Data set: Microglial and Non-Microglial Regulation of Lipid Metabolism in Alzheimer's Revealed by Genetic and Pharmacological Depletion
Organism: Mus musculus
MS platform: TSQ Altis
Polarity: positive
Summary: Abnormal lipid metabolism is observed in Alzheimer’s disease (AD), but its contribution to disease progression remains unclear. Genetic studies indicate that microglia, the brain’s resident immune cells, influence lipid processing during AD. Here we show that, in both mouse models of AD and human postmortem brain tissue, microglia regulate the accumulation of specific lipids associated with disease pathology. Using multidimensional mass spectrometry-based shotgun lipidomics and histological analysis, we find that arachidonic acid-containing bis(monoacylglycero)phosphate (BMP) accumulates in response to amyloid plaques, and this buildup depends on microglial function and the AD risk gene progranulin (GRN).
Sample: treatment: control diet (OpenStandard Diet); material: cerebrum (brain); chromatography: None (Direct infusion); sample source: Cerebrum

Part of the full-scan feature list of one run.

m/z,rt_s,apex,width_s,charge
912.1,34,3.1e5,33,-
965.3,34,3.1e5,13,-
876.7,34,3.1e5,32,-
922.3,34,3.0e5,8,-
919.7,34,3.0e5,18,-
908.3,34,2.8e5,17,-
999.4,34,2.8e5,272,-
719.2,35,3.2e5,10,-
967.1,35,2.8e5,300,-
878.5,36,3.9e5,47,-
688.7,36,3.8e5,51,-
621.6,36,3.3e5,6,-
859.0,36,3.1e5,24,-
924.6,36,3.0e5,299,-
575.9,36,2.8e5,22,-
731.5,37,7.9e5,335,-
894.4,37,3.1e5,34,-
867.9,37,3.1e5,21,-
893.4,37,3.1e5,283,-
593.3,37,3.1e5,29,-
933.2,37,2.9e5,36,-
920.6,38,3.4e5,314,-
918.7,38,2.8e5,277,-
975.7,38,2.8e5,341,-
615.3,39,3.9e5,21,-
969.0,39,2.8e5,7,-
939.9,39,2.8e5,284,-
877.2,40,3.1e5,18,-
878.1,40,3.0e5,18,-
988.3,40,2.9e5,33,-
946.7,40,2.8e5,32,-
688.2,41,3.5e5,7,-
901.9,41,3.3e5,13,-
937.6,41,3.3e5,296,-
891.7,41,3.1e5,27,-
905.1,41,2.8e5,21,-
898.6,43,4.7e5,49,-
940.6,44,3.6e5,14,-
714.7,44,2.9e5,15,-
667.3,45,4.5e5,12,-
824.0,45,4.1e5,9,-
943.5,45,2.9e5,13,-
777.6,46,1.3e6,25,-
970.0,46,3.0e5,298,-
990.8,46,3.0e5,266,-
735.1,47,1.1e6,11,-
829.0,47,4.3e5,7,-
912.6,47,3.7e5,17,-
925.1,47,3.6e5,7,-
911.5,47,3.4e5,16,-
521.2,47,3.2e5,38,-
979.6,47,3.1e5,21,-
629.2,48,4.1e5,260,-
727.2,48,3.9e5,23,-
536.3,48,3.8e5,24,-
719.5,48,3.8e5,273,-
863.6,48,3.7e5,8,-
968.6,48,3.3e5,12,-
713.5,48,3.3e5,275,-
904.3,48,3.2e5,35,-
661.5,48,3.1e5,282,-
975.3,48,3.1e5,16,-
941.3,48,3.0e5,19,-
962.6,48,2.8e5,306,-
884.1,49,3.3e5,7,-
916.8,49,2.8e5,257,-
950.5,49,2.8e5,331,-
899.8,50,4.2e5,8,-
989.8,50,3.3e5,275,-
970.7,50,3.2e5,22,-
976.1,50,3.1e5,18,-
925.6,51,3.7e5,323,-
859.5,51,3.4e5,277,-
645.6,51,3.3e5,283,-
930.6,51,3.1e5,275,-
691.7,52,4.2e5,254,-
827.8,52,3.9e5,253,-
883.2,52,3.3e5,31,-
629.8,53,3.3e5,263,-
886.1,53,3.0e5,24,-
891.0,53,3.0e5,268,-
984.5,53,3.0e5,275,1
944.4,53,2.9e5,25,1
905.5,53,2.9e5,283,-
879.1,53,2.9e5,11,-
945.6,53,2.8e5,280,-
728.5,54,3.8e5,324,-
575.3,54,3.5e5,45,-
873.8,54,3.3e5,253,-
864.1,54,2.9e5,6,-
953.5,54,2.8e5,310,1
922.0,54,2.8e5,264,-
959.4,54,2.8e5,252,-
913.6,55,5.2e5,7,-
851.8,55,4.2e5,8,-
718.6,55,3.9e5,273,-
866.3,55,3.6e5,264,-
720.7,55,3.0e5,255,-
949.2,55,2.9e5,295,-
746.7,56,1.5e6,260,-
750.7,56,1.0e6,8,-
730.6,56,8.5e5,290,-
745.6,56,4.9e5,265,-
729.4,56,4.0e5,275,-
965.0,56,3.4e5,259,-
998.8,56,3.3e5,284,-
689.8,56,3.3e5,257,-
917.7,56,3.2e5,285,-
929.6,56,3.1e5,35,-
880.7,56,3.1e5,274,-
654.3,56,3.0e5,13,1
921.4,56,2.8e5,269,-
825.4,57,4.1e5,255,-
904.6,57,3.2e5,256,-
956.5,57,2.8e5,251,1
733.7,58,4.8e5,250,-
939.3,58,3.3e5,250,-
623.6,58,3.0e5,248,-
717.9,59,4.2e5,265,-
892.1,59,3.2e5,255,-
703.6,59,3.1e5,253,-
952.5,59,3.0e5,300,-
907.5,59,2.8e5,309,-
960.2,59,2.8e5,258,-
897.4,60,4.5e5,286,-
878.1,60,3.2e5,259,-
963.6,60,3.0e5,273,-
946.6,60,2.9e5,262,-
647.6,60,2.9e5,262,-
884.1,60,2.9e5,249,-
677.7,301,2.9e5,246,-
688.3,302,3.8e5,281,-
913.4,303,4.2e5,3,-
686.8,303,3.1e5,245,-
896.2,304,3.4e5,256,-
970.4,304,2.9e5,268,-
925.9,304,2.8e5,261,-
884.8,305,3.2e5,279,-
885.5,305,3.1e5,266,-
980.8,305,3.0e5,262,-
943.5,305,2.8e5,265,-
862.3,305,3.1e5,254,-
615.6,305,3.0e5,258,-
704.0,309,3.4e5,4,-
873.5,309,2.8e5,36,-
895.5,310,3.2e5,263,-
687.6,313,4.2e5,281,-
744.1,313,3.3e5,15,-
894.8,313,3.2e5,12,-
945.7,313,2.9e5,18,-
875.6,313,2.9e5,289,1
677.3,313,3.6e5,278,-
823.1,314,5.6e5,10,-
751.1,314,5.3e5,7,-
851.6,314,4.2e5,361,-
729.6,314,3.4e5,16,-
971.9,314,2.9e5,7,-
961.7,314,2.8e5,14,-
997.8,314,2.8e5,31,-
942.1,314,2.8e5,6,-
745.5,315,4.6e5,61,-
876.6,315,3.7e5,299,-
669.0,315,3.1e5,8,-
721.5,316,4.2e5,280,-
716.2,316,3.1e5,11,-
871.5,317,3.9e5,313,-
750.8,318,4.8e5,4,-
899.9,318,4.6e5,10,-
912.8,318,3.2e5,12,-
826.6,319,5.6e5,394,-
719.8,319,3.7e5,22,-
943.7,319,2.8e5,34,-
746.8,320,1.4e6,18,-
908.5,320,3.2e5,267,-
668.4,320,2.8e5,310,-
687.2,320,2.8e5,8,-
603.4,321,3.5e5,36,-
857.9,321,3.2e5,6,-
883.1,321,2.8e5,275,-
889.0,323,3.0e5,14,-
933.7,323,3.0e5,297,-
938.7,323,2.8e5,51,-
903.6,324,2.9e5,65,-
605.5,325,3.0e5,307,-
939.2,325,2.9e5,6,-
986.7,325,2.8e5,271,-
890.7,325,3.4e5,274,-
912.5,325,3.2e5,35,-
721.2,325,3.1e5,10,-
972.3,325,3.0e5,10,1
867.0,325,3.0e5,7,-
714.3,325,2.9e5,24,-
870.1,326,3.9e5,14,-
852.8,327,3.6e5,13,-
728.8,327,2.8e5,6,-
952.4,328,2.9e5,57,-
858.6,329,3.9e5,14,-
637.1,329,2.9e5,7,-
970.9,329,2.8e5,293,-
719.6,329,3.4e5,47,-
745.0,329,3.3e5,7,-
718.9,330,3.2e5,6,-
864.5,331,4.5e5,28,-
906.6,331,3.1e5,30,-
716.2,331,3.0e5,8,-
720.7,332,3.1e5,8,-
899.9,333,3.6e5,5,-
720.4,333,3.5e5,38,-
896.5,333,4.0e5,67,-
872.3,333,3.4e5,19,-
902.7,333,3.0e5,36,-
893.5,333,2.9e5,15,-
690.6,334,3.6e5,44,-
916.7,334,3.1e5,23,-
973.7,334,2.8e5,294,-
730.1,335,5.3e5,7,-
688.7,335,4.0e5,28,-
688.2,335,3.7e5,41,-
907.3,335,3.1e5,4,-
934.3,335,3.0e5,22,-
749.5,336,8.7e5,6,-
884.5,336,3.8e5,34,-
894.5,336,3.1e5,26,-
645.7,337,3.0e5,9,-
677.8,337,2.8e5,8,-
691.2,337,4.2e5,33,-
858.8,337,3.1e5,8,-
879.8,337,2.9e5,19,-
720.1,337,2.8e5,10,-
913.5,339,5.2e5,7,-
601.0,339,3.3e5,8,-
687.6,340,4.7e5,37,-
948.5,340,3.2e5,34,-
917.6,340,3.1e5,21,-
908.6,340,3.0e5,12,-
966.9,340,2.8e5,48,-
721.7,341,3.1e5,10,-
918.3,341,2.9e5,35,-
919.5,341,2.8e5,45,-
729.4,341,3.7e5,14,-
921.6,341,3.1e5,30,-
868.8,341,3.1e5,12,-
615.4,341,3.0e5,55,-
873.6,342,3.4e5,51,-
911.7,342,3.2e5,18,-
689.7,342,2.9e5,22,-
669.6,343,3.5e5,4,-
714.9,343,3.0e5,6,-
960.5,343,2.8e5,9,-
823.0,344,5.1e5,6,-
687.1,344,3.2e5,22,-
860.0,345,4.1e5,8,-
912.6,345,3.5e5,22,-
871.6,345,3.5e5,22,-
895.2,345,3.0e5,6,-
913.9,345,5.6e5,24,-
886.6,345,3.4e5,525,-
945.7,345,3.3e5,53,-
998.4,345,2.9e5,27,-
689.1,346,4.5e5,30,-
718.1,346,3.8e5,12,-
876.8,346,3.4e5,11,-
925.5,346,3.1e5,13,-
746.5,347,1.6e6,56,-
721.4,347,4.0e5,36,-
637.4,347,3.5e5,71,-
880.6,348,3.7e5,69,-
906.6,348,3.2e5,16,-
890.5,348,3.1e5,18,-
944.6,348,2.9e5,24,-
717.4,349,4.4e5,30,-
859.6,349,3.4e5,59,-
645.3,349,3.4e5,9,-
944.0,349,3.0e5,23,-
871.1,349,3.0e5,13,-
950.4,349,2.8e5,199,-
914.9,350,4.4e5,13,-
901.6,350,3.2e5,42,-
875.9,350,3.2e5,7,-
625.4,350,3.0e5,27,1
893.8,350,2.9e5,15,-
897.9,351,3.8e5,13,-
895.7,351,2.9e5,19,-
926.0,351,2.8e5,8,-
932.8,351,2.8e5,39,-
982.8,352,2.9e5,33,-
720.9,352,2.8e5,5,-
689.5,353,3.6e5,8,-
909.7,353,3.2e5,47,-
885.0,353,3.0e5,10,-
678.1,353,2.8e5,18,-
778.9,354,6.6e5,5,-
704.2,354,4.3e5,10,-
867.5,354,3.4e5,47,-
958.1,354,3.0e5,6,1
827.2,355,4.1e5,6,-
645.6,355,3.6e5,35,-
872.6,355,3.4e5,30,-
869.9,355,3.2e5,23,-
878.1,355,3.0e5,6,-
890.0,355,2.8e5,24,-
603.5,356,3.4e5,25,-
990.3,356,3.1e5,30,-
646.6,356,2.9e5,4,-
619.2,356,2.8e5,62,-
998.8,356,2.8e5,48,-
629.4,357,4.2e5,44,-
887.6,357,3.1e5,348,-
946.5,357,3.0e5,77,-
858.2,357,2.9e5,11,-
668.5,357,2.8e5,28,-
952.8,357,2.8e5,20,-
988.7,358,2.9e5,29,1
872.8,358,3.4e5,3,-
891.5,358,2.8e5,44,-
691.5,359,4.9e5,12,-
750.7,360,1.0e6,18,-
876.6,360,3.9e5,20,-
667.3,360,3.5e5,72,-
875.5,360,3.3e5,27,-
971.6,360,3.2e5,19,-
935.4,360,3.0e5,12,-
984.5,360,2.8e5,43,-
902.7,361,3.3e5,59,-
973.7,361,2.9e5,72,-
922.6,361,2.9e5,34,-
824.6,362,6.2e5,41,-
915.4,362,3.6e5,8,-
868.1,362,3.0e5,6,-
875.9,362,2.9e5,14,-
969.0,362,2.8e5,38,-
621.3,363,4.4e5,269,-
892.8,364,2.8e5,8,-
633.5,365,3.1e5,42,-
690.8,366,3.5e5,10,-
885.6,366,3.5e5,52,-
603.6,366,3.4e5,28,-
745.5,366,4.8e5,20,-
884.1,366,3.6e5,13,-
874.2,366,3.1e5,14,-
639.1,366,3.1e5,14,-
605.2,366,3.0e5,15,-
872.5,367,3.3e5,18,-
996.5,367,2.9e5,41,1
746.7,368,1.6e6,10,-
936.8,368,2.8e5,24,-
913.9,369,6.3e5,20,-
713.5,369,3.4e5,411,-
652.5,369,3.1e5,70,-
609.3,370,3.2e5,51,-
979.6,370,3.0e5,248,-
601.6,370,3.7e5,5,-
882.4,370,3.4e5,12,-
733.8,370,3.0e5,4,-
934.6,370,2.9e5,30,-
898.5,371,4.4e5,17,-
896.0,371,3.9e5,12,-
906.8,372,3.0e5,15,-
957.6,372,3.0e5,75,-
729.5,373,4.0e5,38,-
718.2,373,3.9e5,14,-
720.7,373,3.6e5,176,-
719.1,373,3.2e5,10,-
714.4,373,2.9e5,30,-
973.2,373,2.8e5,10,1
730.5,374,8.1e5,63,-
601.3,374,4.5e5,23,-
873.2,374,3.4e5,24,-
750.9,374,7.6e5,16,-
687.1,374,3.6e5,18,-
653.2,375,5.0e5,9,-
895.4,375,3.2e5,9,-
888.7,376,3.7e5,26,-
896.3,376,3.4e5,6,-
915.3,376,3.3e5,8,-
867.7,376,3.2e5,51,-
948.2,376,2.8e5,37,-
702.5,376,2.8e5,206,-
647.9,377,2.9e5,9,-
994.5,377,2.8e5,26,-
687.9,378,3.9e5,14,-
904.7,378,3.1e5,31,-
968.5,378,3.0e5,112,-
889.6,378,3.5e5,68,-
937.9,378,3.1e5,11,1
703.2,378,3.0e5,11,-
876.9,378,3.0e5,6,-
985.6,380,3.2e5,44,-
872.7,380,3.1e5,7,-
624.1,380,2.9e5,5,-
924.9,380,2.8e5,30,-
715.1,382,2.9e5,13,-
690.6,382,2.9e5,10,-
911.6,382,2.8e5,19,-
879.2,382,3.4e5,15,-
661.5,382,3.0e5,52,-
891.7,382,2.9e5,53,-
898.8,383,4.6e5,9,-
896.6,383,4.5e5,30,-
824.2,383,4.3e5,16,-
